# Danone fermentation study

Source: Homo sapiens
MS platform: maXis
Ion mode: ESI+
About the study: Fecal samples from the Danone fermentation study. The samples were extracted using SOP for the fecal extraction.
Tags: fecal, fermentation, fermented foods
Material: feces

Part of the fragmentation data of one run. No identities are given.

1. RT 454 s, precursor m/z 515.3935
```
- [115.034,2]
- [119.084,2]
- [195.138,2]
- [227.137,2]
- [258.245,2]
- [280.200,2]
- [336.289,2]
- [405.173,2]
- [418.721,2]
- [460.347,2]
- [471.290,2]
- [495.345,3]
- [513.353,16]
- [515.392,100]
```

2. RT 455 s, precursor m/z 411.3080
```
- [81.068,6]
- [123.112,12]
- [173.097,13]
- [175.148,6]
- [192.119,8]
- [199.148,7]
- [227.134,6]
- [257.235,7]
- [282.205,10]
- [282.311,6]
- [372.238,6]
- [409.293,6]
- [409.389,12]
- [411.309,100]
```

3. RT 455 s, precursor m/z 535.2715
```
- [89.059,5]
- [313.234,6]
- [419.226,9]
- [432.204,5]
- [435.247,7]
- [447.215,9]
- [464.289,4]
- [493.327,5]
- [494.323,6]
- [507.279,12]
- [532.385,10]
- [533.316,6]
- [533.380,17]
- [535.271,100]
```

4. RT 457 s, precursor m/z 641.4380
```
- [117.094,8]
- [157.100,4]
- [255.163,4]
- [325.197,13]
- [326.206,6]
- [332.237,5]
- [337.103,11]
- [338.105,4]
- [630.441,5]
- [638.373,4]
- [638.964,7]
- [639.429,5]
- [639.464,5]
- [641.436,100]
```

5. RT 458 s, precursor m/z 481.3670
```
- [95.086,4]
- [123.077,2]
- [138.940,2]
- [149.031,2]
- [152.993,2]
- [237.053,2]
- [239.043,2]
- [383.945,2]
- [418.391,2]
- [449.062,2]
- [478.350,4]
- [479.287,3]
- [479.335,12]
- [481.367,100]
```

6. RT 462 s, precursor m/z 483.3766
```
- [83.084,1]
- [95.083,1]
- [97.100,1]
- [125.096,2]
- [153.087,1]
- [171.103,1]
- [189.114,1]
- [217.191,1]
- [227.131,1]
- [480.352,1]
- [481.363,13]
- [483.380,100]
```

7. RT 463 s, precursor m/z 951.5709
```
- [138.063,2]
- [207.105,3]
- [285.970,2]
- [379.258,2]
- [483.387,3]
- [523.368,7]
- [524.359,3]
- [533.366,3]
- [551.322,4]
- [691.319,2]
- [947.570,3]
- [949.059,4]
- [949.622,3]
- [951.574,100]
```

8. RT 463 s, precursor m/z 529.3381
```
- [151.075,39]
- [171.031,13]
- [195.066,23]
- [223.058,18]
- [227.092,12]
- [251.055,100]
- [251.127,13]
- [269.065,48]
- [325.127,63]
- [353.198,17]
- [381.193,32]
- [509.387,16]
- [526.372,12]
- [527.383,14]
```

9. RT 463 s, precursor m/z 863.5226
```
- [133.087,3]
- [196.996,3]
- [451.267,3]
- [489.352,6]
- [523.365,4]
- [551.258,4]
- [551.318,48]
- [552.320,18]
- [553.326,4]
- [555.402,4]
- [859.609,5]
- [860.523,4]
- [861.572,7]
- [863.523,100]
```

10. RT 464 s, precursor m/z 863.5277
```
- [124.997,2]
- [133.085,3]
- [337.108,2]
- [357.259,3]
- [413.308,2]
- [489.340,3]
- [523.361,3]
- [549.378,2]
- [551.319,28]
- [552.330,5]
- [553.323,2]
- [861.562,6]
- [861.598,5]
- [863.522,100]
```

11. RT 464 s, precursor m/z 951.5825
```
- [75.103,2]
- [85.100,2]
- [229.137,2]
- [271.820,2]
- [301.158,2]
- [483.369,2]
- [495.346,3]
- [523.360,2]
- [533.369,2]
- [551.313,2]
- [609.344,3]
- [939.494,2]
- [949.564,2]
- [951.576,100]
```

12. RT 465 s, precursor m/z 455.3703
```
- [81.068,9]
- [83.085,17]
- [95.089,9]
- [121.104,14]
- [125.095,12]
- [147.125,9]
- [207.168,15]
- [233.154,9]
- [257.195,10]
- [326.220,8]
- [439.351,13]
- [453.354,8]
- [453.521,13]
- [455.371,100]
```

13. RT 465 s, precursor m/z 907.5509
```
- [117.093,2]
- [229.217,2]
- [445.316,5]
- [449.327,3]
- [483.385,4]
- [489.336,3]
- [533.363,2]
- [593.332,11]
- [594.336,3]
- [904.629,4]
- [905.436,2]
- [905.559,4]
- [905.619,3]
- [907.549,100]
```

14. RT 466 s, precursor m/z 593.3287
```
- [85.099,7]
- [101.069,5]
- [135.115,5]
- [145.099,5]
- [407.165,6]
- [437.233,7]
- [503.329,6]
- [537.263,17]
- [538.287,5]
- [575.467,12]
- [590.420,5]
- [591.318,6]
- [591.407,16]
- [593.330,100]
```

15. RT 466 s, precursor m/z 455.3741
```
- [97.094,10]
- [108.946,11]
- [133.085,10]
- [137.095,11]
- [139.109,10]
- [191.183,14]
- [201.162,15]
- [257.220,17]
- [313.277,13]
- [334.873,13]
- [416.357,13]
- [423.359,11]
- [441.378,24]
- [455.368,100]
```

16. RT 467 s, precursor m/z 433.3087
```
- [111.117,5]
- [125.136,7]
- [133.103,5]
- [151.109,5]
- [165.069,8]
- [184.892,6]
- [227.191,5]
- [233.068,5]
- [413.358,7]
- [417.347,6]
- [431.319,18]
- [431.359,10]
- [431.383,11]
- [433.309,100]
```

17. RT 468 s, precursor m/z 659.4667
```
- [81.032,14]
- [117.090,100]
- [157.106,14]
- [175.133,63]
- [186.125,58]
- [215.143,31]
- [233.183,16]
- [244.168,13]
- [273.190,13]
- [349.258,15]
- [407.280,12]
- [468.279,12]
- [643.464,18]
- [659.473,22]
```

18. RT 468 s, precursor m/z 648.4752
```
- [117.092,34]
- [137.108,6]
- [146.114,6]
- [175.130,29]
- [183.205,5]
- [204.158,15]
- [233.172,18]
- [337.058,5]
- [337.104,100]
- [338.110,15]
- [631.489,5]
- [638.925,5]
- [641.386,5]
- [645.453,13]
```

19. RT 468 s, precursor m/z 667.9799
```
- [117.090,28]
- [175.137,12]
- [186.124,36]
- [323.089,11]
- [325.194,16]
- [357.262,32]
- [365.134,21]
- [401.295,19]
- [619.389,10]
- [659.493,17]
- [660.942,10]
- [665.436,100]
- [666.444,97]
- [667.981,24]
```

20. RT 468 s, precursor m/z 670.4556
```
- [81.030,4]
- [117.088,4]
- [186.124,6]
- [215.145,3]
- [233.179,3]
- [244.165,4]
- [325.194,4]
- [365.136,7]
- [660.472,5]
- [667.389,4]
- [667.512,23]
- [667.982,7]
- [668.499,11]
- [670.461,100]
```

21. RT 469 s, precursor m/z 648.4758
```
- [117.091,35]
- [118.091,10]
- [175.134,33]
- [177.113,9]
- [204.150,13]
- [229.140,8]
- [233.177,22]
- [262.197,12]
- [291.222,7]
- [309.231,7]
- [337.104,100]
- [338.102,16]
- [349.266,9]
- [645.477,7]
```

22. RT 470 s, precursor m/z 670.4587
```
- [117.090,5]
- [175.134,6]
- [186.128,8]
- [215.146,5]
- [244.173,3]
- [273.186,5]
- [325.195,3]
- [331.234,4]
- [365.138,4]
- [667.447,6]
- [667.510,11]
- [667.985,7]
- [668.497,11]
- [670.458,100]
```

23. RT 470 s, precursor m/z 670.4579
```
- [99.079,4]
- [117.091,8]
- [175.134,4]
- [186.122,7]
- [233.173,3]
- [273.192,3]
- [325.207,3]
- [389.251,3]
- [659.472,3]
- [667.444,8]
- [667.516,11]
- [667.990,4]
- [668.487,10]
- [670.457,100]
```

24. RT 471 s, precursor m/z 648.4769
```
- [108.084,16]
- [115.077,7]
- [117.090,20]
- [137.107,9]
- [175.135,32]
- [176.135,9]
- [204.153,23]
- [233.174,12]
- [291.216,8]
- [320.234,9]
- [337.104,100]
- [338.110,16]
- [645.459,14]
- [646.493,9]
```

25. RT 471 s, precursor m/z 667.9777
```
- [81.031,14]
- [117.092,15]
- [175.134,13]
- [215.138,9]
- [273.192,14]
- [325.203,8]
- [331.221,11]
- [357.260,21]
- [419.212,9]
- [659.467,10]
- [665.433,100]
- [666.362,9]
- [666.447,43]
- [667.988,21]
```

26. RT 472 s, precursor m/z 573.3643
```
- [139.039,17]
- [165.018,29]
- [167.036,13]
- [183.029,18]
- [211.025,29]
- [239.019,19]
- [257.029,100]
- [258.031,18]
- [279.229,9]
- [313.092,19]
- [369.152,27]
- [443.228,9]
- [499.295,17]
- [571.352,14]
```

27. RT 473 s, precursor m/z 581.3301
```
- [87.044,8]
- [125.930,10]
- [175.033,10]
- [193.018,9]
- [251.004,10]
- [291.193,8]
- [364.208,10]
- [575.356,15]
- [575.872,15]
- [578.379,16]
- [579.348,10]
- [579.430,8]
- [579.458,8]
- [581.331,100]
```

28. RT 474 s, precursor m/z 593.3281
```
- [81.069,7]
- [251.119,6]
- [279.234,9]
- [475.377,8]
- [481.198,6]
- [491.271,8]
- [537.270,25]
- [557.456,7]
- [558.464,8]
- [575.464,17]
- [576.478,7]
- [590.393,7]
- [591.420,17]
- [593.329,100]
```

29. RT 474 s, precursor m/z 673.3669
```
- [131.077,4]
- [279.119,5]
- [407.204,23]
- [408.205,6]
- [487.171,4]
- [617.309,8]
- [618.300,4]
- [669.948,11]
- [670.319,4]
- [670.458,61]
- [670.957,50]
- [671.464,34]
- [671.544,4]
- [673.370,100]
```

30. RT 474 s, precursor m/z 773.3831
```
- [184.069,39]
- [242.192,18]
- [315.108,32]
- [351.133,21]
- [357.261,34]
- [425.353,27]
- [503.267,27]
- [527.237,22]
- [738.477,26]
- [769.523,48]
- [770.522,24]
- [770.593,23]
- [771.551,41]
- [773.375,100]
```

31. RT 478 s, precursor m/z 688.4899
```
- [99.082,40]
- [117.090,95]
- [175.133,100]
- [186.128,36]
- [197.006,48]
- [215.143,47]
- [233.174,52]
- [244.171,38]
- [479.262,60]
- [480.254,33]
- [685.416,29]
- [685.457,33]
- [686.520,54]
- [688.484,86]
```

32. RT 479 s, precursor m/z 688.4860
```
- [117.091,100]
- [157.114,18]
- [175.135,60]
- [176.136,11]
- [186.125,47]
- [215.144,51]
- [233.173,35]
- [244.165,13]
- [273.184,17]
- [360.250,16]
- [371.243,12]
- [447.295,21]
- [497.276,21]
- [685.483,21]
```

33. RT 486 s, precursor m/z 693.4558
```
- [115.074,5]
- [118.097,4]
- [298.733,3]
- [299.256,7]
- [317.272,3]
- [383.245,3]
- [437.218,7]
- [483.362,6]
- [505.344,9]
- [506.348,5]
- [507.346,3]
- [622.232,3]
- [691.490,14]
- [693.459,100]
```

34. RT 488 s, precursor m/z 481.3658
```
- [93.071,2]
- [121.099,3]
- [127.099,3]
- [209.195,4]
- [245.238,3]
- [285.297,3]
- [311.292,4]
- [318.288,3]
- [383.344,5]
- [397.378,4]
- [429.379,3]
- [478.376,3]
- [479.359,10]
- [481.367,100]
```

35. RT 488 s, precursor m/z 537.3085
```
- [89.058,26]
- [119.084,14]
- [171.132,16]
- [183.105,13]
- [217.157,15]
- [279.158,22]
- [281.303,36]
- [282.282,100]
- [291.236,15]
- [295.230,17]
- [301.152,15]
- [311.299,14]
- [531.326,19]
- [535.364,19]
```

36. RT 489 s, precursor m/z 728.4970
```
- [108.084,15]
- [117.092,11]
- [175.133,14]
- [184.074,10]
- [291.212,10]
- [357.277,10]
- [724.963,10]
- [725.418,10]
- [725.470,11]
- [725.515,12]
- [726.018,26]
- [726.492,12]
- [726.536,12]
- [728.501,100]
```

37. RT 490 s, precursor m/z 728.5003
```
- [117.092,15]
- [118.094,5]
- [166.133,4]
- [175.134,6]
- [186.125,5]
- [244.164,7]
- [302.204,5]
- [412.282,4]
- [447.298,6]
- [724.969,4]
- [725.546,4]
- [726.009,11]
- [726.528,15]
- [728.500,100]
```

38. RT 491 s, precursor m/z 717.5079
```
- [81.030,26]
- [99.079,23]
- [101.095,20]
- [117.091,100]
- [175.131,67]
- [186.125,44]
- [215.144,50]
- [233.177,23]
- [244.168,27]
- [273.185,35]
- [291.220,30]
- [447.301,19]
- [505.333,20]
- [563.386,26]
```

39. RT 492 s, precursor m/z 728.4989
```
- [87.044,2]
- [99.078,3]
- [117.093,6]
- [186.123,3]
- [253.847,3]
- [291.212,3]
- [331.228,4]
- [389.246,6]
- [563.370,6]
- [724.968,6]
- [725.473,5]
- [726.023,14]
- [726.526,9]
- [728.499,100]
```

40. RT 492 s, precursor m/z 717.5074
```
- [81.030,34]
- [99.079,21]
- [117.090,100]
- [175.134,50]
- [186.122,66]
- [215.145,55]
- [233.177,45]
- [244.168,41]
- [273.187,67]
- [299.730,21]
- [313.197,31]
- [331.222,22]
- [371.238,22]
- [389.255,36]
```

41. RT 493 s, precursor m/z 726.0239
```
- [117.092,26]
- [175.132,18]
- [233.175,16]
- [244.165,17]
- [273.184,13]
- [389.257,13]
- [447.295,14]
- [621.424,13]
- [722.589,22]
- [723.391,100]
- [723.481,30]
- [724.395,48]
- [724.469,34]
- [726.024,54]
```

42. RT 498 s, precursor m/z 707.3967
```
- [117.090,6]
- [175.132,9]
- [179.036,4]
- [233.178,5]
- [297.022,6]
- [337.106,10]
- [365.136,21]
- [577.263,5]
- [578.273,5]
- [613.365,8]
- [651.342,9]
- [653.338,6]
- [705.484,6]
- [707.401,100]
```

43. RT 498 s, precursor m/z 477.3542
```
- [95.084,6]
- [107.085,2]
- [109.102,4]
- [127.110,3]
- [135.122,4]
- [155.106,2]
- [175.147,2]
- [191.184,3]
- [412.723,3]
- [439.357,2]
- [443.387,10]
- [444.394,3]
- [475.351,3]
- [477.355,100]
```

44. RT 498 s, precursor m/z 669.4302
```
- [87.043,20]
- [200.123,10]
- [229.141,5]
- [311.298,8]
- [316.207,7]
- [365.137,5]
- [415.240,5]
- [646.349,5]
- [646.421,7]
- [666.435,11]
- [666.953,30]
- [667.454,30]
- [667.534,5]
- [669.429,100]
```

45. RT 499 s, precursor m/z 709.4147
```
- [117.091,2]
- [233.175,2]
- [337.108,2]
- [365.136,6]
- [577.265,1]
- [579.287,2]
- [651.337,3]
- [653.345,5]
- [654.359,2]
- [706.486,2]
- [707.398,28]
- [707.477,3]
- [707.527,2]
- [709.413,100]
```

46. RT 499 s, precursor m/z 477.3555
```
- [109.096,5]
- [121.101,7]
- [147.116,5]
- [148.122,6]
- [203.191,5]
- [217.161,6]
- [252.182,7]
- [337.107,7]
- [362.202,10]
- [363.190,8]
- [418.255,10]
- [443.386,9]
- [475.382,8]
- [477.356,100]
```

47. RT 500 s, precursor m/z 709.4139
```
- [297.026,1]
- [365.135,7]
- [505.280,1]
- [579.283,2]
- [580.282,2]
- [595.268,1]
- [651.332,4]
- [652.332,1]
- [653.344,7]
- [654.348,2]
- [707.307,1]
- [707.398,38]
- [707.494,3]
- [709.413,100]
```

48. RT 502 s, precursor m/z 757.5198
```
- [117.091,5]
- [157.103,2]
- [215.147,3]
- [233.175,4]
- [244.166,3]
- [273.183,2]
- [365.135,3]
- [389.248,2]
- [505.331,4]
- [563.384,2]
- [621.412,4]
- [755.044,16]
- [755.545,15]
- [757.518,100]
```

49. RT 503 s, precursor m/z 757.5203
```
- [117.089,2]
- [233.173,2]
- [244.161,2]
- [273.186,3]
- [302.210,3]
- [389.257,2]
- [447.286,2]
- [563.373,3]
- [621.417,2]
- [746.534,3]
- [747.031,2]
- [755.040,15]
- [755.544,16]
- [757.520,100]
```

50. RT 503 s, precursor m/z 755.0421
```
- [115.075,15]
- [117.092,51]
- [157.121,17]
- [175.132,22]
- [215.143,27]
- [273.180,26]
- [302.208,24]
- [331.232,14]
- [389.256,14]
- [505.329,20]
- [563.376,18]
- [747.022,17]
- [753.486,28]
- [755.042,100]
```

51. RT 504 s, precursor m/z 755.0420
```
- [117.090,46]
- [175.131,23]
- [186.125,17]
- [233.175,34]
- [273.186,23]
- [302.203,20]
- [331.214,15]
- [389.249,18]
- [447.293,17]
- [505.339,27]
- [563.376,19]
- [621.422,18]
- [747.044,14]
- [755.042,100]
```

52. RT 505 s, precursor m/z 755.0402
```
- [81.031,18]
- [117.090,56]
- [215.147,20]
- [233.176,29]
- [244.163,18]
- [273.186,24]
- [302.205,19]
- [331.224,17]
- [447.293,32]
- [505.338,22]
- [563.375,22]
- [621.422,16]
- [746.535,15]
- [755.041,100]
```

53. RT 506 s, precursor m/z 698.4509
```
- [87.044,27]
- [88.048,4]
- [145.088,5]
- [175.133,3]
- [200.113,3]
- [214.140,3]
- [229.143,3]
- [258.176,3]
- [695.434,5]
- [695.548,8]
- [695.903,4]
- [695.975,27]
- [696.478,17]
- [698.451,100]
```

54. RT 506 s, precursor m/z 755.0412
```
- [115.074,28]
- [117.089,50]
- [175.132,25]
- [273.187,51]
- [331.205,24]
- [349.058,25]
- [389.251,28]
- [447.298,30]
- [563.382,27]
- [621.409,28]
- [679.467,44]
- [746.527,30]
- [753.511,41]
- [755.047,100]
```

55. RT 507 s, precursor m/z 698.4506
```
- [87.043,30]
- [99.081,4]
- [117.090,3]
- [200.119,10]
- [203.126,6]
- [227.127,3]
- [229.146,4]
- [591.381,3]
- [675.453,5]
- [695.523,4]
- [695.974,32]
- [696.476,35]
- [696.562,6]
- [698.451,100]
```

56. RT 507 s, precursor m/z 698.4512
```
- [81.030,5]
- [87.043,17]
- [101.063,3]
- [200.120,3]
- [203.128,3]
- [233.178,3]
- [695.370,3]
- [695.471,5]
- [695.520,6]
- [695.977,37]
- [696.098,3]
- [696.477,32]
- [696.541,4]
- [698.454,100]
```

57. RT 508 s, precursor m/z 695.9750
```
- [87.044,100]
- [99.083,14]
- [102.068,12]
- [115.071,14]
- [229.140,13]
- [316.713,14]
- [414.306,12]
- [495.370,10]
- [692.424,10]
- [692.468,11]
- [693.425,25]
- [693.508,43]
- [693.998,19]
- [695.976,83]
```

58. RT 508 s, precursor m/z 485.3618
```
- [263.273,4]
- [482.386,3]
- [483.379,100]
- [485.359,67]
```

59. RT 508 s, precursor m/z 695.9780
```
- [87.043,73]
- [101.059,18]
- [101.073,17]
- [117.089,30]
- [227.129,15]
- [258.159,20]
- [313.201,14]
- [414.247,14]
- [647.130,14]
- [676.443,15]
- [692.516,16]
- [693.516,100]
- [694.438,24]
- [695.976,98]
```

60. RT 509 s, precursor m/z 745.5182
```
- [99.081,28]
- [101.095,35]
- [115.075,38]
- [117.091,44]
- [175.133,45]
- [215.144,49]
- [273.191,27]
- [389.254,31]
- [447.295,30]
- [737.500,36]
- [742.496,100]
- [743.001,57]
- [743.523,48]
- [745.511,75]
```

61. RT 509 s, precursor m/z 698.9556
```
- [87.044,33]
- [145.084,7]
- [163.110,6]
- [200.123,9]
- [203.128,7]
- [486.362,7]
- [695.477,7]
- [695.556,5]
- [695.976,35]
- [696.479,30]
- [696.554,13]
- [696.977,10]
- [697.419,7]
- [698.955,100]
```

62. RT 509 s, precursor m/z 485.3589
```
- [90.960,4]
- [105.069,3]
- [109.098,3]
- [123.121,4]
- [182.092,4]
- [241.120,3]
- [428.350,3]
- [447.369,4]
- [451.374,4]
- [482.074,4]
- [482.381,4]
- [483.144,3]
- [483.379,83]
- [485.363,100]
```

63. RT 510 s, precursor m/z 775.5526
```
- [117.090,56]
- [157.122,22]
- [175.133,74]
- [184.072,100]
- [186.127,40]
- [215.143,27]
- [233.175,31]
- [244.168,32]
- [337.104,21]
- [756.550,46]
- [757.578,18]
- [773.509,28]
- [773.553,21]
- [775.559,20]
```

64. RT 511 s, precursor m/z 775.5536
```
- [117.090,100]
- [157.123,17]
- [175.131,44]
- [184.074,67]
- [186.125,38]
- [215.147,41]
- [233.176,30]
- [244.165,29]
- [273.186,40]
- [337.104,26]
- [447.296,18]
- [563.376,21]
- [756.556,42]
- [773.532,20]
```

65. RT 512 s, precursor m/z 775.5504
```
- [99.080,23]
- [117.090,63]
- [175.134,28]
- [184.073,100]
- [186.124,34]
- [215.144,50]
- [233.176,46]
- [244.166,47]
- [337.103,19]
- [389.250,18]
- [447.294,24]
- [563.375,19]
- [756.556,19]
- [773.545,27]
```

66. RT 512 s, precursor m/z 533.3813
```
- [95.088,3]
- [109.101,4]
- [137.092,3]
- [168.110,3]
- [263.958,3]
- [282.281,14]
- [286.147,4]
- [299.307,4]
- [317.218,3]
- [493.317,3]
- [531.303,3]
- [531.384,16]
- [531.533,3]
- [533.382,100]
```

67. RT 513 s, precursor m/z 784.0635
```
- [117.090,34]
- [175.133,20]
- [233.175,16]
- [260.237,28]
- [331.217,17]
- [447.288,17]
- [505.340,21]
- [588.537,20]
- [621.426,27]
- [750.594,32]
- [751.594,17]
- [780.462,31]
- [781.576,29]
- [784.061,100]
```

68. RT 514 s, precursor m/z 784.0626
```
- [117.090,20]
- [175.132,20]
- [215.144,13]
- [233.173,12]
- [244.163,10]
- [273.187,15]
- [389.257,13]
- [447.291,12]
- [563.378,13]
- [679.461,11]
- [776.051,10]
- [780.456,16]
- [781.579,22]
- [784.064,100]
```

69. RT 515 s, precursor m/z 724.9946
```
- [87.043,56]
- [101.094,12]
- [115.076,18]
- [117.091,56]
- [175.133,28]
- [233.176,28]
- [258.164,11]
- [704.469,17]
- [721.472,12]
- [721.523,19]
- [722.481,15]
- [722.522,24]
- [723.492,22]
- [724.997,100]
```

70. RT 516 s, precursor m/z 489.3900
```
- [80.952,3]
- [95.076,3]
- [95.090,3]
- [147.121,3]
- [191.108,3]
- [213.152,3]
- [321.280,3]
- [402.120,3]
- [417.324,3]
- [426.662,3]
- [487.327,7]
- [487.367,14]
- [487.416,4]
- [489.391,100]
```

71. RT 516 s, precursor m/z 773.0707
```
- [115.074,30]
- [117.090,100]
- [175.132,73]
- [184.072,51]
- [186.125,71]
- [215.145,39]
- [244.164,58]
- [273.186,77]
- [302.212,29]
- [331.223,31]
- [389.253,39]
- [447.295,45]
- [505.338,55]
- [563.372,42]
```

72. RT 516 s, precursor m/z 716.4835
```
- [81.031,21]
- [87.043,100]
- [88.047,12]
- [101.094,14]
- [117.092,40]
- [157.120,13]
- [177.110,10]
- [203.128,18]
- [256.185,9]
- [262.172,9]
- [262.253,21]
- [414.312,22]
- [696.550,11]
- [713.443,9]
```

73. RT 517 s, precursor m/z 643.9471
```
- [99.080,47]
- [115.075,51]
- [181.084,37]
- [227.129,44]
- [367.339,34]
- [640.414,66]
- [640.604,50]
- [640.903,49]
- [641.368,34]
- [641.461,56]
- [641.618,36]
- [641.968,36]
- [642.413,52]
- [643.951,100]
```

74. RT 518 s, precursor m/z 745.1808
```
- [159.140,9]
- [186.124,13]
- [331.207,11]
- [389.257,10]
- [409.279,10]
- [438.296,11]
- [505.336,11]
- [583.393,9]
- [679.464,13]
- [737.514,11]
- [742.492,9]
- [743.194,11]
- [743.528,27]
- [745.183,100]
```

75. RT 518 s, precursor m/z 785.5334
```
- [117.090,14]
- [233.174,8]
- [302.206,11]
- [337.104,37]
- [338.107,21]
- [365.136,19]
- [447.295,16]
- [505.335,14]
- [737.504,12]
- [781.579,16]
- [782.591,8]
- [783.062,16]
- [783.567,26]
- [785.535,100]
```

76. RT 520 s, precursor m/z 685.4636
```
- [87.039,18]
- [101.069,14]
- [153.092,10]
- [223.136,11]
- [241.198,10]
- [361.238,12]
- [414.300,36]
- [677.011,10]
- [681.580,12]
- [682.477,16]
- [682.532,11]
- [683.453,18]
- [683.543,10]
- [685.468,100]
```

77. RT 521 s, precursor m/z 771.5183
```
- [87.043,5]
- [101.095,6]
- [115.075,8]
- [117.092,12]
- [184.074,12]
- [243.156,5]
- [337.106,6]
- [389.243,5]
- [748.500,6]
- [768.029,5]
- [768.543,8]
- [769.035,31]
- [769.536,38]
- [771.518,100]
```

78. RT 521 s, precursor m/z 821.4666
```
- [117.088,10]
- [365.139,6]
- [447.296,6]
- [496.332,7]
- [505.387,6]
- [563.275,5]
- [583.894,6]
- [655.487,7]
- [817.062,6]
- [817.568,12]
- [818.588,7]
- [819.546,9]
- [819.587,8]
- [821.468,100]
```

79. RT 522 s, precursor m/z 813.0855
```
- [81.031,25]
- [101.094,26]
- [117.092,52]
- [175.131,28]
- [233.174,23]
- [337.100,39]
- [365.132,25]
- [621.418,26]
- [670.445,19]
- [809.469,59]
- [809.587,20]
- [810.462,39]
- [810.605,23]
- [813.083,100]
```

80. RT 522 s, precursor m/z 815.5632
```
- [99.080,4]
- [117.090,6]
- [175.132,4]
- [233.179,3]
- [331.232,3]
- [353.012,4]
- [355.029,5]
- [389.255,3]
- [447.298,4]
- [505.339,5]
- [621.417,4]
- [813.089,17]
- [813.588,15]
- [815.563,100]
```

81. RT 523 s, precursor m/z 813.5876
```
- [115.076,16]
- [117.091,23]
- [175.132,20]
- [233.176,18]
- [244.166,18]
- [355.029,13]
- [389.249,13]
- [447.294,18]
- [563.377,19]
- [621.422,16]
- [679.462,16]
- [795.543,15]
- [810.604,13]
- [813.590,100]
```

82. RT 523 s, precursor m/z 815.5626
```
- [117.090,5]
- [233.174,3]
- [273.185,2]
- [313.200,2]
- [355.028,5]
- [389.253,2]
- [447.297,2]
- [505.335,3]
- [563.374,3]
- [679.459,2]
- [727.424,2]
- [813.083,15]
- [813.586,13]
- [815.562,100]
```

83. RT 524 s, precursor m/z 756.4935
```
- [87.043,17]
- [117.091,2]
- [200.125,3]
- [203.125,7]
- [229.135,2]
- [337.105,8]
- [365.133,2]
- [733.487,6]
- [733.987,6]
- [734.493,2]
- [753.551,5]
- [754.013,29]
- [754.518,29]
- [756.494,100]
```

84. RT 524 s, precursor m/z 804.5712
```
- [99.080,26]
- [101.095,25]
- [117.090,100]
- [175.133,74]
- [186.124,47]
- [215.143,41]
- [233.175,48]
- [244.166,42]
- [273.187,42]
- [291.218,24]
- [302.207,35]
- [355.029,29]
- [389.253,31]
- [447.296,26]
```

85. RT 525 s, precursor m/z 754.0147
```
- [81.031,15]
- [87.043,56]
- [117.088,9]
- [145.087,9]
- [203.131,11]
- [261.170,7]
- [337.104,21]
- [733.487,12]
- [733.988,11]
- [734.492,10]
- [750.523,8]
- [751.558,37]
- [752.033,18]
- [754.017,100]
```

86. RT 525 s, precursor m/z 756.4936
```
- [81.029,2]
- [87.044,20]
- [117.087,4]
- [200.125,4]
- [203.132,3]
- [258.163,3]
- [287.186,3]
- [316.211,2]
- [337.103,10]
- [753.038,2]
- [753.554,3]
- [754.017,36]
- [754.521,37]
- [756.494,100]
```

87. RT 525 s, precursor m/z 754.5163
```
- [87.043,100]
- [88.045,10]
- [175.129,11]
- [203.131,11]
- [337.106,35]
- [338.106,9]
- [476.287,10]
- [477.277,8]
- [733.495,27]
- [733.988,20]
- [751.558,40]
- [752.039,16]
- [752.553,18]
- [754.516,78]
```

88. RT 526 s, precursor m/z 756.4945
```
- [87.045,21]
- [101.095,4]
- [117.092,3]
- [229.142,5]
- [287.189,4]
- [337.109,10]
- [365.136,4]
- [411.365,4]
- [476.271,8]
- [733.489,6]
- [733.996,5]
- [754.021,26]
- [754.520,29]
- [756.495,100]
```

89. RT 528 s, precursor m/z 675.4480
```
- [99.079,4]
- [157.124,10]
- [177.123,5]
- [206.140,5]
- [233.172,4]
- [235.162,5]
- [337.106,40]
- [338.109,12]
- [365.134,100]
- [671.499,5]
- [672.486,11]
- [672.964,9]
- [673.468,39]
- [675.452,64]
```

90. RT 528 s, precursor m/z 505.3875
```
- [148.171,4]
- [183.125,5]
- [201.095,5]
- [209.158,5]
- [231.002,5]
- [366.141,4]
- [403.228,4]
- [429.155,4]
- [466.385,4]
- [502.341,4]
- [503.218,6]
- [503.286,33]
- [503.370,10]
- [505.384,100]
```

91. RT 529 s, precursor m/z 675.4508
```
- [117.092,7]
- [157.122,8]
- [206.139,8]
- [337.103,65]
- [365.136,100]
- [366.138,23]
- [671.495,11]
- [672.456,12]
- [672.504,13]
- [672.962,25]
- [673.421,11]
- [673.469,45]
- [673.500,32]
- [675.452,85]
```
